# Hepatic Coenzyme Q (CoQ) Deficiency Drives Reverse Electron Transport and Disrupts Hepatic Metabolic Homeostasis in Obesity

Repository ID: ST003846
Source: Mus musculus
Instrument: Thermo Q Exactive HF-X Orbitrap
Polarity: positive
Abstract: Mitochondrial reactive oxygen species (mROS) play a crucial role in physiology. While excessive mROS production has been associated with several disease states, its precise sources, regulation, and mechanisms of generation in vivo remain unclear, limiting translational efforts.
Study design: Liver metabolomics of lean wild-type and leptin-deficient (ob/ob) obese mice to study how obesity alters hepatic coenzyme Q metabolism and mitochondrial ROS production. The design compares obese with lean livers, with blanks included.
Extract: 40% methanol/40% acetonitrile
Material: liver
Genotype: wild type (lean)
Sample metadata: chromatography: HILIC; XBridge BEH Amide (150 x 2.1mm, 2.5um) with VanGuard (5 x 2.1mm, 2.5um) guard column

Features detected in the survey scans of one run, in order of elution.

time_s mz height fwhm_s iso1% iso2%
296 182.026 2.0e4 31 - -
296 149.003 1.9e4 11 - -
297 118.098 2.0e5 6 - -
297 327.975 8.5e4 29 - -
297 160.037 7.2e4 8 - -
297 358.368 4.4e4 32 - -
297 126.005 1.8e4 23 - -
299 121.967 1.6e5 12 - -
299 265.116 3.0e4 17 - -
299 399.037 2.4e4 26 - -
300 190.026 5.7e4 12 - -
300 276.181 4.8e4 10 - -
300 163.978 3.1e4 20 - -
300 126.044 2.0e4 31 - -
300 213.978 1.8e4 7 - -
300 145.044 1.6e4 16 - -
301 125.971 3.9e4 19 - -
301 251.185 1.7e4 24 - -
303 167.049 5.9e4 38 - -
303 155.043 5.2e4 17 - -
303 222.113 3.2e4 16 - -
303 288.088 2.0e4 17 - -
303 206.118 1.7e4 32 - -
304 121.967 1.9e5 7 - -
304 400.029 5.0e4 25 - -
304 126.073 4.0e4 13 - -
304 125.945 2.8e4 13 - -
304 188.176 2.8e4 21 - -
304 273.167 2.8e4 23 - -
304 524.052 2.4e4 12 - -
304 126.000 2.0e4 25 - -
304 234.918 2.0e4 9 - -
304 300.126 1.9e4 15 - -
304 332.517 1.7e4 7 - -
304 253.239 1.7e4 33 - -
304 134.097 1.7e4 29 - -
304 217.163 1.6e4 28 - -
305 359.124 5.2e4 17 - -
305 560.995 4.7e4 25 - -
305 125.971 4.4e4 10 - -
305 148.097 4.0e4 10 - -
305 126.037 3.1e4 19 - -
305 132.139 2.9e4 8 - -
305 260.074 2.6e4 15 - -
305 406.016 2.4e4 16 - -
306 125.997 1.6e5 8 - -
306 417.007 2.6e4 9 - -
306 615.520 2.2e4 13 - -
306 119.086 2.0e4 52 - -
308 523.048 2.2e5 22 - -
308 501.066 1.5e5 15 - -
308 273.019 1.4e5 24 - -
308 376.051 1.3e5 17 - -
308 773.078 1.3e5 16 - -
308 150.000 1.3e5 23 - -
308 648.063 7.0e4 16 - -
308 306.994 6.9e4 23 - -
308 626.081 6.6e4 15 - -
308 90.527 5.9e4 33 - -
308 795.060 4.7e4 19 - -
308 686.010 4.6e4 21 - -
308 664.028 4.3e4 11 - -
308 126.100 3.9e4 10 - -
308 525.044 3.9e4 23 - -
308 503.062 3.9e4 13 - -
308 775.074 3.7e4 16 - -
308 157.097 3.4e4 7 - -
308 415.994 3.4e4 23 - -
308 104.094 3.2e4 11 - -
308 553.013 3.0e4 5 - -
308 181.980 2.7e4 38 - -
308 252.036 2.6e4 11 - -
308 751.096 2.2e4 7 - -
308 811.024 2.0e4 20 - -
308 854.988 1.7e4 10 - -
309 310.965 2.0e5 29 - -
309 158.997 1.8e5 7 - -
309 126.048 1.8e5 7 - -
309 127.019 1.6e5 23 - -
309 435.980 1.2e5 28 - -
309 330.010 1.2e5 22 - -
309 163.969 1.1e5 22 - -
309 270.010 7.4e4 17 - -
309 126.074 5.4e4 7 - -
309 539.013 5.1e4 19 - -
309 395.025 4.9e4 16 - -
309 104.370 4.0e4 5 - -
309 103.846 3.8e4 8 - -
309 189.018 3.7e4 14 - -
309 208.988 3.1e4 7 - -
309 362.985 2.9e4 20 - -
309 312.961 2.8e4 22 - -
309 290.979 2.6e4 13 - -
309 153.033 2.5e4 5 - -
309 437.976 2.3e4 32 - -
309 520.333 2.1e4 15 - -
309 247.968 2.0e4 22 - -
309 286.999 2.0e4 23 - -
309 459.958 1.6e4 7 - -
310 301.205 1.9e5 219 - -
